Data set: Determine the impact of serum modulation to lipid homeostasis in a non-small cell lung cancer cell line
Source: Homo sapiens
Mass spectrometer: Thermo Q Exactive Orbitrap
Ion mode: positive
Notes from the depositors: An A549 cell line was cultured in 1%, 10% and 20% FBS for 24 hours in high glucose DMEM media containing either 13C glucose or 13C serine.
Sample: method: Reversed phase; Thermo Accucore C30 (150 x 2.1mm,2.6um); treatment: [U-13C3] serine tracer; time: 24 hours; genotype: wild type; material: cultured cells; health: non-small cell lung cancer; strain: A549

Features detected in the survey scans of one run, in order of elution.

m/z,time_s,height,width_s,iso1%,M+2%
517.429,985,8.3e4,27,-,-
1175.700,985,8.1e4,6,102,-
1153.718,986,1.5e5,6,-,-
864.573,986,9.7e4,12,-,-
630.331,986,9.5e4,96,-,-
827.537,986,8.1e4,10,-,-
747.257,987,9.0e4,12,-,-
854.568,988,4.4e5,8,-,-
516.425,988,2.7e5,23,-,-
521.381,988,1.1e5,16,-,-
856.573,988,8.9e4,13,-,-
709.608,988,1.5e5,7,-,-
952.300,988,1.2e5,8,80,62
781.498,988,1.0e5,6,48,-
766.537,988,9.3e4,9,57,-
742.477,989,1.5e5,19,52,-
794.491,989,1.1e5,17,-,-
855.571,989,2.1e5,9,-,-
784.462,990,1.6e5,19,55,29
388.354,990,1.6e5,9,-,-
891.300,990,1.2e5,6,-,-
716.521,991,2.0e5,35,47,-
411.430,991,1.0e5,14,-,-
532.410,992,3.7e5,17,17,-
651.515,992,1.2e5,12,-,-
553.389,993,4.9e5,14,37,-
880.585,993,1.1e5,9,64,-
540.503,994,3.4e5,6,37,-
734.498,994,1.4e5,6,54,-
642.627,994,1.2e5,12,-,-
729.543,995,5.0e5,6,-,-
634.479,995,3.5e5,13,36,-
776.518,995,1.3e5,10,49,-
712.515,995,8.3e4,6,-,-
451.450,995,8.2e4,9,-,-
650.511,995,3.0e5,12,-,-
576.464,995,1.9e5,17,-,-
624.592,996,1.1e5,25,-,-
362.338,997,9.1e4,8,-,-
735.571,997,8.6e4,23,-,-
768.231,997,8.5e4,5,-,-
707.529,997,3.7e5,20,11,-
832.572,997,1.3e5,13,-,-
768.493,997,1.2e5,24,-,-
811.481,998,1.3e5,23,35,-
763.275,998,1.1e5,5,-,-
762.505,998,1.1e5,7,67,42
254.161,999,1.0e5,203,-,-
760.200,999,5.6e5,19,62,48
794.553,999,1.7e5,10,-,-
508.188,999,9.8e4,360,-,-
341.360,1000,1.9e5,8,-,-
564.429,1000,1.6e5,15,-,-
662.475,1000,9.1e4,9,-,-
773.316,1000,9.0e4,6,-,-
720.553,1000,3.9e5,10,51,13
676.527,1000,2.3e5,13,54,-
708.553,1000,2.2e5,26,52,-
569.382,1001,1.0e5,14,-,-
1375.840,1002,1.7e5,6,78,91
638.619,1003,9.5e4,6,-,-
776.296,1003,5.5e5,5,33,-
701.235,1003,1.2e5,11,59,-
699.540,1003,1.1e5,8,-,-
608.464,1004,4.0e5,10,35,-
798.278,1004,3.3e5,5,33,-
758.284,1004,1.8e5,5,36,-
700.233,1004,1.6e5,13,-,-
793.323,1004,1.6e5,5,39,-
821.353,1004,1.5e5,5,-,-
774.280,1004,5.7e5,5,36,-
791.306,1004,5.3e5,5,28,-
830.569,1004,4.8e5,14,55,-
796.261,1005,3.4e5,5,32,-
742.536,1005,1.9e5,22,41,-
819.338,1005,1.7e5,5,-,-
513.536,1005,1.4e5,5,-,-
891.300,1005,1.3e5,6,-,-
854.645,1005,1.2e5,6,-,-
820.569,1005,8.2e4,13,-,-
753.522,1006,5.7e5,27,-,-
837.640,1006,1.2e5,7,45,-
810.478,1006,1.2e5,22,-,-
734.550,1006,8.1e4,32,-,-
923.290,1007,1.3e5,16,-,-
712.490,1007,9.6e4,6,52,-
733.546,1008,4.7e5,33,-,-
688.490,1008,3.6e5,7,45,42
852.558,1009,9.7e4,10,-,-
663.417,1010,3.5e5,6,49,-
840.573,1010,1.1e5,8,55,-
769.498,1010,8.8e4,24,-,-
876.559,1011,2.0e5,6,55,31
711.540,1011,6.4e5,8,35,9
856.585,1012,3.0e5,13,51,-
738.506,1013,6.8e5,6,46,-
792.552,1013,1.8e5,16,61,-
737.506,1013,8.9e4,22,-,-
760.487,1014,1.1e5,6,44,-
271.115,1014,9.9e4,260,-,-
